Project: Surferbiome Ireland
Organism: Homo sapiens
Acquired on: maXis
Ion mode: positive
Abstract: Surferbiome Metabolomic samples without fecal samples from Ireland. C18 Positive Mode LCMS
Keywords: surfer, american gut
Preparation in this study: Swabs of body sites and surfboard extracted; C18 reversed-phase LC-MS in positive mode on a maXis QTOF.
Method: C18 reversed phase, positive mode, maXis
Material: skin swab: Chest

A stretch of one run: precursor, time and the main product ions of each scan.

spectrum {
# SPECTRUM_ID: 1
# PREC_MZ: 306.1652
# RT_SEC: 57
219.1275 <100>
175.0695 <97>
132.0993 <76>
306.1660 <72>
171.0190 <65>
176.0703 <61>
147.0936 <55>
239.0002 <53>
105.0305 <52>
167.0340 <52>
161.0133 <50>
86.0937 <49>
95.0506 <49>
288.1563 <48>
210.1206 <48>
215.0243 <47>
229.0989 <47>
169.0517 <46>
229.1441 <46>
229.1200 <45>
304.1500 <45>
173.1259 <44>
90.0540 <44>
120.0647 <42>
221.0118 <41>
148.0794 <40>
218.1370 <40>
177.1244 <40>
}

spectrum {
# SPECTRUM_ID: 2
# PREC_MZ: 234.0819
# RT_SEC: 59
234.0809 <100>
87.0426 <31>
199.0952 <29>
181.0938 <24>
219.1278 <24>
90.9751 <23>
198.1231 <23>
215.0917 <22>
173.0713 <21>
171.1233 <21>
216.0928 <20>
153.0947 <20>
217.1373 <20>
121.0251 <19>
188.1239 <19>
208.9498 <18>
193.7685 <17>
205.0147 <17>
174.0900 <17>
109.0657 <16>
216.1571 <16>
147.0678 <15>
153.1267 <15>
217.1080 <14>
219.1602 <14>
163.0759 <14>
151.9287 <13>
218.0551 <13>
}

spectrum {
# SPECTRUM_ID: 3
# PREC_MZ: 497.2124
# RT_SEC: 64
337.1050 <100>
185.0788 <31>
338.1114 <26>
261.1097 <22>
186.0801 <13>
233.0725 <12>
227.0856 <12>
366.1333 <12>
347.1363 <10>
97.1180 <8>
241.9997 <8>
182.0819 <8>
340.1085 <8>
153.0546 <8>
223.1060 <7>
168.0941 <7>
301.0345 <7>
143.1121 <7>
203.0779 <7>
267.1592 <7>
494.7050 <7>
401.1580 <6>
451.1632 <6>
317.1228 <6>
339.1093 <6>
283.0794 <6>
405.1533 <6>
211.0870 <6>
}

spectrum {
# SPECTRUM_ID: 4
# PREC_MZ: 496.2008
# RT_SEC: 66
337.1059 <100>
185.0812 <51>
338.1067 <20>
365.1384 <18>
339.1055 <17>
133.0511 <16>
261.1051 <15>
282.1008 <12>
239.1358 <11>
153.0578 <9>
170.0588 <9>
167.0719 <9>
291.0449 <9>
115.0455 <9>
195.0628 <9>
215.0188 <9>
300.9867 <8>
186.0801 <8>
85.0273 <8>
267.1531 <8>
335.6594 <8>
283.1167 <8>
295.0944 <8>
299.1410 <8>
245.0773 <8>
251.0918 <7>
340.1502 <7>
366.1337 <7>
}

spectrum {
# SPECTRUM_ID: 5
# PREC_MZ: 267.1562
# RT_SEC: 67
267.1559 <100>
132.1004 <43>
177.1139 <34>
160.0589 <28>
124.0772 <27>
185.1339 <24>
93.0688 <23>
130.0461 <23>
251.1830 <23>
133.1015 <22>
232.0300 <22>
123.1181 <21>
145.0138 <21>
183.0947 <21>
96.0884 <20>
103.0517 <20>
149.0948 <20>
231.1013 <19>
150.9232 <19>
118.0735 <18>
135.0954 <18>
205.0772 <18>
191.1073 <18>
166.0849 <17>
179.0025 <17>
250.1444 <17>
145.0808 <17>
166.0670 <16>
}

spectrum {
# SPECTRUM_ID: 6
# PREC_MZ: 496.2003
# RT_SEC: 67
337.1053 <100>
185.0804 <18>
338.1095 <15>
261.1077 <13>
347.1347 <11>
339.1078 <10>
365.1313 <9>
494.2370 <8>
152.0756 <8>
224.0901 <8>
228.0893 <8>
340.1097 <8>
167.0341 <8>
317.1160 <8>
264.9417 <8>
299.0549 <8>
170.0530 <7>
97.0240 <7>
183.0679 <7>
205.1094 <7>
368.0913 <7>
334.9749 <7>
194.0521 <7>
493.1725 <7>
126.9859 <7>
305.0801 <7>
299.0996 <6>
385.0905 <6>
}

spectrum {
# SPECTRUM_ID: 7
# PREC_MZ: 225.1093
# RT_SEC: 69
225.1074 <100>
127.1089 <76>
206.0887 <51>
165.9080 <49>
207.1389 <49>
183.1053 <48>
143.1025 <46>
167.0719 <46>
193.0576 <46>
109.0655 <44>
165.0513 <44>
208.0625 <44>
134.1007 <43>
135.1188 <42>
123.1135 <42>
101.0589 <41>
209.1584 <40>
125.0577 <39>
167.0390 <38>
206.1115 <37>
90.0520 <36>
95.0835 <35>
208.0309 <35>
145.0591 <34>
159.9732 <34>
151.1098 <32>
153.0526 <32>
105.0386 <31>
}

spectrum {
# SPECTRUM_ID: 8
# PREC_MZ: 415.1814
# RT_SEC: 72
205.0965 <100>
188.0712 <79>
189.0737 <46>
269.0471 <42>
187.1516 <41>
223.0438 <38>
166.1028 <36>
229.1231 <35>
233.1107 <34>
337.9647 <34>
146.0617 <33>
189.1010 <33>
221.1094 <33>
209.0732 <32>
212.9830 <32>
143.1050 <32>
149.0573 <31>
75.0704 <30>
101.0655 <30>
261.1181 <30>
183.1135 <29>
369.0987 <28>
212.1252 <27>
132.1057 <27>
238.0946 <26>
294.9371 <26>
186.1304 <25>
218.1370 <25>
}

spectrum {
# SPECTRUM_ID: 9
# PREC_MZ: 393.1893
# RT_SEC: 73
233.0788 <100>
188.0791 <28>
234.0836 <20>
206.1004 <18>
205.0943 <16>
333.1039 <14>
159.0946 <14>
175.0959 <14>
123.8493 <13>
76.0468 <13>
223.0884 <13>
377.1623 <13>
195.9994 <12>
207.0669 <12>
167.0290 <12>
327.1518 <12>
149.0560 <12>
160.9882 <12>
377.3184 <12>
237.0285 <12>
181.0455 <11>
216.1190 <11>
321.0966 <11>
301.0727 <11>
235.0935 <11>
183.1000 <11>
348.2040 <11>
195.1154 <10>
}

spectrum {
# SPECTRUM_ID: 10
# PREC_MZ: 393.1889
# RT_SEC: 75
233.0773 <100>
188.0692 <15>
234.0815 <11>
279.1506 <10>
137.0498 <10>
359.1877 <10>
349.2884 <10>
175.0908 <9>
175.1540 <9>
185.1178 <9>
347.1809 <9>
369.2138 <9>
265.0682 <8>
300.1356 <8>
333.1078 <8>
175.0540 <8>
181.0858 <8>
132.0990 <8>
185.0448 <8>
262.1152 <8>
223.0857 <7>
205.1030 <7>
285.0332 <7>
328.1596 <7>
183.0974 <7>
231.0562 <7>
235.0223 <7>
195.1240 <6>
}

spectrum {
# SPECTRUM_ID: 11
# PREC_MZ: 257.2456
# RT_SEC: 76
163.0764 <100>
239.1275 <78>
240.1317 <48>
133.0849 <43>
105.0318 <34>
164.0807 <32>
117.0912 <32>
123.1160 <28>
151.0968 <28>
169.0467 <28>
125.0957 <26>
169.0132 <24>
103.0736 <23>
129.9895 <23>
215.0276 <23>
229.0301 <23>
123.0763 <22>
241.1782 <22>
144.1224 <20>
240.1544 <20>
241.1412 <20>
167.0959 <20>
161.0665 <19>
235.0984 <19>
172.1389 <19>
119.0845 <18>
177.0929 <18>
193.1215 <18>
}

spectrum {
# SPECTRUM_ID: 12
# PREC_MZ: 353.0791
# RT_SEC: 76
351.1708 <100>
271.1481 <87>
163.0733 <74>
185.1178 <70>
183.0964 <68>
197.0418 <68>
351.2164 <68>
135.0973 <67>
325.1739 <67>
146.0619 <66>
191.0910 <66>
257.0421 <64>
327.1916 <64>
346.6925 <64>
188.0748 <60>
199.0363 <60>
201.1142 <59>
295.0740 <59>
173.1027 <58>
252.1608 <58>
101.0576 <57>
207.0262 <57>
103.0517 <55>
247.0824 <55>
300.1079 <55>
335.1862 <55>
181.8034 <53>
307.2514 <53>
}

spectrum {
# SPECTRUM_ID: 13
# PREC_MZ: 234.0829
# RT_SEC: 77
234.0826 <100>
215.0217 <25>
114.0986 <25>
93.0727 <24>
219.0807 <24>
215.1346 <23>
105.0306 <23>
122.0925 <22>
160.0162 <22>
205.0859 <21>
227.0699 <21>
169.0209 <20>
190.1302 <20>
199.1345 <19>
153.0997 <18>
190.9014 <18>
201.1170 <18>
207.7877 <17>
163.0048 <16>
216.1688 <16>
187.0308 <14>
117.0735 <14>
231.1679 <10>
232.0786 <7>
}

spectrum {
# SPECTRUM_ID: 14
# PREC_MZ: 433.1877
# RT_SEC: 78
233.0783 <100>
205.1015 <36>
225.1102 <28>
149.0779 <26>
188.0712 <24>
233.0456 <23>
223.0912 <21>
348.1152 <21>
262.0829 <20>
117.0756 <20>
228.0774 <20>
234.0883 <20>
239.0559 <20>
301.1350 <20>
329.1721 <19>
105.0714 <19>
159.0947 <19>
262.1066 <19>
163.0708 <18>
223.0589 <18>
241.1998 <18>
150.8061 <18>
204.0566 <18>
217.0494 <18>
342.0814 <17>
150.0649 <17>
248.0301 <17>
415.0986 <17>
}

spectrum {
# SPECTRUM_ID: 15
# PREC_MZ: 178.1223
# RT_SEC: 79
178.1209 <100>
141.0911 <75>
119.0502 <57>
143.1073 <55>
133.9814 <52>
111.0825 <47>
91.0510 <44>
159.1002 <40>
134.0965 <40>
125.1002 <38>
137.0614 <38>
175.0382 <38>
85.0622 <34>
160.1122 <34>
144.1129 <33>
99.0890 <31>
97.9663 <30>
162.0900 <30>
141.1171 <28>
133.9998 <21>
}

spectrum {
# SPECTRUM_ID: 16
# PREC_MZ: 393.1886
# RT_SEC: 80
233.0791 <100>
183.0968 <15>
261.1101 <11>
234.0841 <11>
257.0806 <8>
161.1020 <8>
149.0586 <7>
184.0943 <7>
253.0506 <7>
217.0847 <7>
270.1443 <7>
301.1387 <7>
181.0826 <6>
304.1091 <6>
377.3205 <6>
109.0679 <6>
169.1244 <6>
188.0727 <6>
97.0673 <6>
205.1040 <6>
270.0692 <6>
179.1517 <6>
195.1189 <6>
391.2397 <5>
149.0222 <5>
177.0507 <5>
233.0397 <5>
357.2052 <5>
}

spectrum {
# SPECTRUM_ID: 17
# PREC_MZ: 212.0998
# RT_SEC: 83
149.0599 <100>
105.0335 <41>
150.0640 <15>
195.0653 <7>
106.0359 <5>
125.0594 <5>
151.0390 <5>
195.1027 <5>
143.1075 <4>
135.0418 <4>
153.0556 <4>
177.0902 <4>
102.9024 <4>
123.0423 <3>
167.0755 <3>
165.0551 <3>
114.0944 <3>
119.0519 <3>
153.1291 <3>
148.0844 <2>
152.0683 <2>
95.0488 <2>
125.0912 <2>
138.9271 <2>
113.0922 <2>
167.1035 <2>
96.0397 <2>
149.1215 <2>
}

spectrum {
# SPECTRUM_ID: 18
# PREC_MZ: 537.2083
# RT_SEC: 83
337.1031 <100>
338.1052 <54>
205.0956 <21>
225.1095 <19>
305.0906 <13>
443.1163 <12>
247.8391 <12>
307.0729 <12>
149.0584 <11>
223.1093 <11>
247.0573 <11>
291.0414 <11>
365.1381 <11>
280.0844 <11>
226.1107 <10>
188.0747 <10>
427.1755 <10>
351.1742 <10>
366.1414 <10>
253.1243 <10>
247.9267 <10>
433.0667 <10>
493.1682 <10>
293.1307 <9>
425.1811 <9>
327.1447 <9>
335.1824 <9>
345.0436 <9>
}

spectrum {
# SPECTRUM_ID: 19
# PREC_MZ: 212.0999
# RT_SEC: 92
149.0594 <100>
105.0331 <60>
150.0618 <22>
151.0627 <7>
106.0350 <7>
151.0779 <4>
195.1205 <4>
193.0694 <3>
194.1309 <3>
99.0414 <3>
91.0566 <3>
153.0921 <3>
169.0801 <3>
149.0195 <3>
207.0231 <3>
123.0519 <3>
193.1213 <3>
204.0735 <3>
109.0614 <3>
152.0682 <3>
195.1008 <3>
98.9721 <2>
107.0838 <2>
212.0959 <2>
154.0817 <2>
127.0441 <2>
178.9931 <2>
167.1497 <2>
}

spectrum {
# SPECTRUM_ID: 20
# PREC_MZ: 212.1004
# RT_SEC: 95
149.0604 <100>
105.0331 <45>
150.0632 <19>
106.0355 <10>
195.1232 <4>
170.1391 <4>
151.1089 <4>
165.0542 <3>
193.0837 <3>
149.0903 <3>
170.1218 <3>
181.0831 <3>
107.0860 <3>
89.0589 <3>
95.0488 <3>
125.0585 <3>
169.1217 <3>
191.0552 <3>
175.1223 <3>
135.0765 <3>
123.0469 <2>
193.1215 <2>
113.0817 <2>
155.0687 <2>
169.0904 <2>
168.0995 <2>
130.0439 <2>
151.0381 <2>
}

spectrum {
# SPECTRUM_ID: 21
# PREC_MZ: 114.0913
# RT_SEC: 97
114.0922 <100>
97.0672 <17>
}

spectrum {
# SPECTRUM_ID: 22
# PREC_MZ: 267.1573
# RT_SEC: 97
267.1544 <100>
209.1176 <58>
149.0593 <44>
95.9852 <38>
182.9765 <37>
249.1835 <36>
149.8410 <36>
211.0902 <36>
238.2268 <35>
251.1076 <34>
115.9599 <31>
248.1616 <31>
127.0778 <29>
160.1219 <29>
249.2337 <28>
195.1267 <25>
251.2430 <25>
195.0573 <24>
250.1415 <23>
227.0908 <23>
171.1103 <22>
111.0762 <20>
167.1036 <18>
249.1412 <15>
195.1656 <12>
188.0584 <11>
155.0663 <10>
248.0019 <7>
}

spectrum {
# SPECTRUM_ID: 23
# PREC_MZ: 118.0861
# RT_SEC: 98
118.0867 <100>
91.0510 <16>
}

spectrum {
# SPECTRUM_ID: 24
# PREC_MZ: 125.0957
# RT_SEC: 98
107.0675 <100>
108.0901 <96>
97.0985 <94>
107.0922 <87>
97.0652 <76>
}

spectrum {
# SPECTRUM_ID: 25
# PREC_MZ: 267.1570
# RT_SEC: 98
267.1570 <100>
231.1196 <33>
143.1052 <30>
86.0938 <26>
241.0363 <26>
139.0438 <26>
186.0276 <26>
205.0852 <25>
173.0980 <24>
111.0762 <23>
114.1029 <23>
147.0775 <23>
191.0690 <23>
209.0734 <23>
205.1172 <22>
221.0536 <22>
233.0912 <22>
135.0858 <21>
205.0489 <21>
265.0455 <21>
97.0672 <20>
209.1223 <20>
213.1893 <20>
167.0754 <20>
207.1035 <20>
224.0933 <18>
231.0924 <18>
249.0204 <18>
}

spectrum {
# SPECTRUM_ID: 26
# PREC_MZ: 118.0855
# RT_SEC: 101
118.0854 <100>
101.1076 <22>
}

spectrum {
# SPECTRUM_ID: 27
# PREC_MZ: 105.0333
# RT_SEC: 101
105.0326 <100>
95.0449 <8>
}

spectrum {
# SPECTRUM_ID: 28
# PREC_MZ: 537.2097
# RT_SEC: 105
337.1055 <100>
338.1082 <37>
225.1087 <29>
223.0977 <12>
535.2560 <9>
195.0100 <9>
226.1228 <8>
297.1370 <8>
295.1489 <8>
433.1079 <8>
327.1302 <7>
97.0260 <7>
189.0054 <7>
290.1467 <7>
210.1295 <7>
283.1533 <7>
293.1885 <7>
331.1440 <6>
341.0121 <6>
149.0584 <6>
198.0810 <6>
153.0578 <6>
267.0718 <6>
517.2850 <6>
534.1115 <6>
245.0430 <6>
201.0126 <6>
227.0937 <6>
}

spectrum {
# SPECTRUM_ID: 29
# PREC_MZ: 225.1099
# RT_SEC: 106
225.1093 <100>
209.1172 <16>
207.1389 <16>
143.1067 <16>
119.0844 <15>
204.0849 <14>
189.1093 <12>
208.1287 <11>
101.0636 <10>
183.1297 <10>
203.0837 <10>
126.8963 <10>
147.1208 <10>
169.0828 <10>
149.0972 <9>
166.0619 <9>
167.1086 <9>
105.0338 <9>
137.0243 <9>
159.9695 <8>
207.0633 <8>
205.1228 <8>
165.0848 <8>
202.0991 <8>
207.0968 <8>
99.0790 <8>
127.1114 <8>
184.1264 <8>
}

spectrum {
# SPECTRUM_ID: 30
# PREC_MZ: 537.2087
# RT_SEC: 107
337.1049 <100>
338.1082 <33>
225.1121 <19>
365.1399 <16>
225.1388 <9>
221.1361 <7>
197.0444 <7>
207.1405 <7>
173.0764 <7>
373.0966 <7>
281.1432 <6>
337.1872 <6>
337.1683 <6>
113.0584 <6>
365.0656 <6>
257.1025 <6>
287.1545 <6>
149.0632 <6>
192.0318 <5>
297.1775 <5>
339.1318 <5>
199.0586 <5>
279.0473 <5>
141.8949 <5>
345.1492 <5>
172.9953 <5>
253.0674 <5>
369.1332 <5>
}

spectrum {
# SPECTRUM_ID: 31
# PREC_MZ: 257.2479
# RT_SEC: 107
163.0756 <100>
105.0337 <88>
239.1509 <79>
257.2498 <59>
133.0845 <44>
239.1287 <38>
117.0901 <36>
215.1557 <36>
223.1335 <33>
123.1181 <33>
125.1001 <32>
131.0818 <32>
141.0908 <31>
197.1282 <31>
167.0752 <30>
205.1683 <29>
223.1627 <29>
89.0588 <28>
106.0394 <27>
160.0438 <27>
240.1696 <27>
95.0836 <27>
177.1086 <27>
214.7885 <27>
240.1479 <27>
101.0576 <25>
112.0777 <25>
193.0855 <25>
}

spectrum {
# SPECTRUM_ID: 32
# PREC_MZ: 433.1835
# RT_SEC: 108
233.0784 <100>
223.0927 <56>
232.0725 <17>
234.0751 <17>
228.1165 <17>
233.1366 <16>
235.0849 <16>
245.1396 <16>
225.1104 <15>
91.1079 <15>
153.0874 <14>
118.0798 <14>
239.0436 <14>
250.1069 <14>
237.1113 <13>
254.1089 <13>
418.2539 <13>
167.1087 <12>
235.0557 <12>
354.1345 <12>
152.1076 <12>
174.8304 <11>
337.0849 <11>
413.0907 <11>
325.0843 <11>
117.0669 <11>
224.0932 <11>
370.2227 <10>
}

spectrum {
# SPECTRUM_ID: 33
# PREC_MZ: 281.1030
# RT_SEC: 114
251.0824 <100>
127.0390 <69>
121.0208 <59>
221.0808 <57>
111.0406 <52>
277.0720 <49>
177.1246 <48>
223.0912 <48>
255.0701 <48>
121.1039 <47>
165.1615 <47>
89.0608 <46>
179.1117 <46>
209.1108 <46>
189.0876 <45>
193.0414 <44>
235.0558 <44>
202.1275 <43>
258.0886 <43>
137.0591 <42>
189.0083 <40>
207.1407 <39>
221.1215 <39>
265.1361 <39>
168.1047 <38>
219.2132 <38>
263.0874 <38>
105.0368 <37>
}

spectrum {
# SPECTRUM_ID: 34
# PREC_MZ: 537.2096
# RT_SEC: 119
337.1047 <100>
338.1101 <18>
225.1093 <12>
339.1091 <10>
226.1182 <7>
223.0953 <5>
180.1053 <5>
304.7643 <4>
424.6729 <4>
207.0948 <4>
127.9397 <4>
183.1002 <4>
276.1428 <4>
334.8513 <4>
193.0813 <4>
214.1132 <4>
275.8918 <4>
404.1141 <4>
384.1198 <3>
144.1032 <3>
285.0249 <3>
172.1310 <3>
191.0551 <3>
217.0962 <3>
219.0806 <3>
499.1679 <3>
171.0790 <3>
292.0358 <3>
}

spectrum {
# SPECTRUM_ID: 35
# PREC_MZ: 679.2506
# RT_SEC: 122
365.1371 <100>
337.1058 <34>
366.1432 <13>
368.1487 <5>
338.1071 <4>
299.1444 <4>
337.1552 <4>
201.1198 <4>
378.1397 <4>
453.2774 <4>
297.0782 <4>
243.9862 <4>
363.0518 <3>
203.1206 <3>
317.1248 <3>
187.1000 <3>
337.8407 <3>
458.2127 <3>
477.1134 <3>
367.1423 <3>
418.1562 <3>
163.0733 <3>
346.1190 <3>
537.1895 <3>
365.0353 <3>
365.1924 <3>
474.0139 <3>
496.2278 <3>
}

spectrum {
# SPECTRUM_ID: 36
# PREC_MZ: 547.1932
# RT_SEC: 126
337.1042 <100>
338.1087 <26>
233.0780 <12>
365.1318 <9>
339.1117 <8>
97.0260 <5>
227.1297 <5>
310.7518 <5>
205.1029 <5>
212.0964 <4>
249.1112 <4>
187.0977 <4>
325.1630 <4>
545.1431 <4>
222.8807 <4>
299.1100 <4>
396.2288 <4>
365.1604 <4>
377.7108 <4>
349.1135 <4>
544.2477 <4>
149.0657 <4>
158.1183 <4>
234.0776 <4>
335.1715 <4>
123.0784 <4>
221.0593 <4>
239.1142 <4>
}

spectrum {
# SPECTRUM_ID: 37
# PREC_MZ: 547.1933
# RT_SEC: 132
337.1046 <100>
338.1081 <13>
233.0781 <13>
365.1337 <8>
140.1110 <8>
339.1074 <6>
299.1482 <6>
235.0939 <5>
227.0911 <5>
234.0780 <5>
133.0879 <5>
265.9850 <5>
209.0880 <4>
211.1136 <4>
225.1601 <4>
139.9531 <4>
367.1331 <4>
251.1255 <4>
201.1238 <4>
285.1039 <4>
136.0766 <4>
149.0562 <4>
227.0491 <4>
236.0903 <4>
403.1762 <4>
209.9138 <4>
217.0435 <4>
283.1454 <4>
}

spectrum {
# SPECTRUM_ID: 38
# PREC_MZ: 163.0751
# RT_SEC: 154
105.0335 <100>
163.0771 <99>
132.0533 <36>
127.0397 <29>
131.0474 <28>
103.0457 <25>
106.0353 <25>
128.0185 <23>
150.0601 <22>
109.1031 <21>
116.9853 <21>
158.1134 <20>
135.0627 <19>
127.0734 <15>
}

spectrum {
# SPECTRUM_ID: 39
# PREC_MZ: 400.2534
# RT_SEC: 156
283.1740 <100>
365.2231 <80>
199.0954 <71>
266.1516 <67>
363.1725 <62>
398.1818 <48>
139.0515 <41>
380.2304 <40>
97.0642 <39>
101.0621 <38>
234.0817 <37>
219.1204 <37>
279.0876 <37>
341.0934 <36>
347.2036 <36>
97.0261 <35>
133.0847 <35>
205.1031 <35>
115.0968 <35>
151.0944 <35>
241.1385 <35>
310.1357 <35>
367.2343 <34>
127.0421 <33>
169.0727 <33>
265.1395 <33>
381.1914 <33>
249.0394 <33>
}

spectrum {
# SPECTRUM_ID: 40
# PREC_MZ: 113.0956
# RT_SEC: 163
113.0945 <100>
95.0848 <87>
93.0688 <31>
91.0832 <26>
96.0926 <9>
}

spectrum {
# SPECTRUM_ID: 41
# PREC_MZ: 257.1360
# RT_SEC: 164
257.1382 <100>
163.0754 <40>
164.0790 <28>
199.0947 <25>
179.1047 <24>
241.1447 <24>
86.0936 <24>
117.0905 <19>
221.0826 <19>
239.1378 <19>
121.0992 <17>
111.0825 <16>
198.0835 <16>
160.0410 <16>
99.0413 <16>
216.8967 <16>
105.0321 <15>
151.1086 <15>
176.9867 <15>
182.0571 <15>
210.1377 <15>
100.1124 <15>
196.0492 <15>
95.0932 <14>
131.0862 <14>
147.0771 <14>
197.1180 <14>
165.0717 <14>
}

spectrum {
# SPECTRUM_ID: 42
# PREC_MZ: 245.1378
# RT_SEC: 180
245.1363 <100>
189.1086 <71>
183.0975 <69>
201.0916 <58>
105.0303 <55>
93.0677 <52>
109.0989 <52>
209.1505 <47>
193.1187 <45>
194.1228 <44>
104.0713 <43>
148.9420 <43>
125.0990 <42>
169.1243 <42>
129.9872 <42>
199.0419 <42>
208.9153 <42>
227.0908 <42>
128.1242 <41>
227.1699 <41>
190.0947 <40>
211.1290 <39>
155.1034 <39>
163.1114 <38>
211.1768 <37>
191.1431 <36>
226.1482 <36>
126.1049 <35>
}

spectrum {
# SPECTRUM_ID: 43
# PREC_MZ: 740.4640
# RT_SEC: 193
740.4634 <100>
723.4298 <14>
177.1119 <13>
381.1865 <13>
724.4371 <11>
133.0852 <8>
304.1297 <8>
89.0584 <7>
327.2024 <7>
105.0694 <6>
293.1785 <6>
315.1945 <6>
307.1497 <6>
657.9022 <6>
221.1389 <6>
441.2461 <5>
119.0888 <5>
205.1229 <5>
586.2264 <5>
81.0318 <5>
183.1074 <5>
264.1739 <5>
401.1627 <5>
107.0675 <5>
649.6379 <5>
176.9950 <5>
209.1638 <5>
422.2066 <5>
}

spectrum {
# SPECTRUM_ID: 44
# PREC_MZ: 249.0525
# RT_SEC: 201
81.0712 <100>
105.0674 <96>
230.0694 <96>
249.0543 <93>
169.1219 <87>
136.1160 <86>
185.1233 <84>
133.0994 <80>
155.0788 <76>
233.1277 <76>
149.0926 <73>
229.1296 <71>
157.1103 <69>
203.1095 <69>
213.1460 <69>
233.1560 <69>
149.1307 <68>
161.0944 <68>
215.1473 <68>
105.0328 <67>
123.0786 <67>
191.1091 <66>
171.1104 <65>
173.1012 <62>
231.0624 <60>
205.0889 <59>
209.0851 <59>
151.0847 <55>
}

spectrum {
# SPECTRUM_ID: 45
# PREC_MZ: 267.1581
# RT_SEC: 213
267.1565 <100>
249.1416 <21>
231.1373 <17>
233.1609 <17>
225.0763 <16>
157.1027 <16>
121.1017 <16>
195.0961 <16>
251.1958 <16>
149.0553 <15>
184.1022 <15>
99.0454 <14>
143.0695 <14>
183.0868 <14>
161.1245 <14>
234.0815 <13>
250.1446 <13>
145.1025 <13>
209.1165 <13>
111.1118 <13>
134.0780 <13>
182.1144 <13>
189.1640 <13>
224.1051 <13>
85.0658 <12>
189.0875 <12>
196.1304 <12>
125.0601 <12>
}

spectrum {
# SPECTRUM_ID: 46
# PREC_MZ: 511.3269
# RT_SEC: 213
241.2027 <100>
502.8127 <78>
221.1439 <68>
509.4298 <64>
89.0575 <64>
133.0845 <61>
177.1140 <60>
511.3276 <58>
508.2480 <56>
494.7936 <50>
335.1752 <49>
503.3111 <49>
338.1020 <48>
242.2042 <44>
233.0820 <43>
167.0661 <41>
337.1071 <40>
254.1402 <39>
383.1739 <39>
459.2815 <39>
505.2900 <39>
186.1171 <38>
151.0748 <37>
227.1315 <37>
458.2979 <36>
243.1487 <35>
205.0858 <34>
102.0653 <34>
}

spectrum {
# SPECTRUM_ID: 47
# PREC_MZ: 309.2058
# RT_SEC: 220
165.1274 <100>
293.2078 <81>
135.0809 <75>
153.0921 <73>
273.1801 <62>
307.1898 <61>
275.2077 <60>
101.0575 <58>
309.2023 <57>
266.3087 <51>
95.0835 <50>
169.0989 <49>
179.1141 <46>
248.8388 <46>
222.0829 <46>
214.1304 <45>
131.0468 <43>
189.1611 <43>
149.0967 <43>
217.0374 <42>
234.1785 <41>
296.0954 <41>
135.1202 <40>
199.1174 <39>
203.8661 <39>
108.0900 <38>
151.0745 <38>
193.1642 <38>
}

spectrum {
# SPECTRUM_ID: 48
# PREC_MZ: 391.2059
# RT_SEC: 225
389.2517 <100>
391.2081 <99>
389.1988 <21>
227.1249 <20>
359.2073 <17>
258.1372 <16>
375.2557 <15>
259.1496 <15>
233.0787 <14>
177.1138 <13>
167.0683 <13>
153.0890 <12>
217.1481 <12>
165.0898 <12>
373.1877 <12>
203.0946 <11>
175.1195 <11>
371.2116 <11>
125.0969 <10>
389.1602 <10>
209.1364 <10>
210.1351 <10>
300.1054 <10>
185.0838 <10>
217.0872 <9>
184.0858 <9>
137.0666 <9>
217.1195 <9>
}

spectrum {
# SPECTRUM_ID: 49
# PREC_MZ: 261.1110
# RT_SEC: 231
261.1121 <100>
225.1463 <59>
187.1516 <40>
144.0769 <38>
245.1487 <37>
105.0672 <34>
145.0616 <34>
101.0635 <33>
186.1033 <33>
189.1639 <31>
209.0904 <31>
224.1198 <31>
139.1075 <30>
203.0383 <30>
204.1217 <30>
213.9211 <30>
236.1020 <30>
203.1658 <29>
205.1198 <29>
151.1186 <29>
113.0985 <28>
149.0982 <28>
235.0890 <27>
100.0390 <27>
99.0473 <26>
125.0578 <26>
123.0585 <26>
185.1095 <26>
}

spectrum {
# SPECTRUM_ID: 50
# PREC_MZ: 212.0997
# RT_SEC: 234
149.0598 <100>
105.0328 <31>
150.0644 <11>
109.1030 <5>
106.0380 <4>
151.0648 <3>
136.1226 <3>
128.1151 <3>
175.1473 <3>
146.0473 <2>
99.0496 <2>
147.1184 <2>
168.1096 <2>
76.0259 <2>
97.0730 <2>
107.0859 <2>
131.8453 <2>
194.1226 <2>
133.1017 <2>
127.1091 <2>
135.0810 <2>
155.0983 <2>
}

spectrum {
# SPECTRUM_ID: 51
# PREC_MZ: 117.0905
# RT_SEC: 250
117.0906 <100>
116.0719 <52>
117.0153 <37>
117.0691 <30>
}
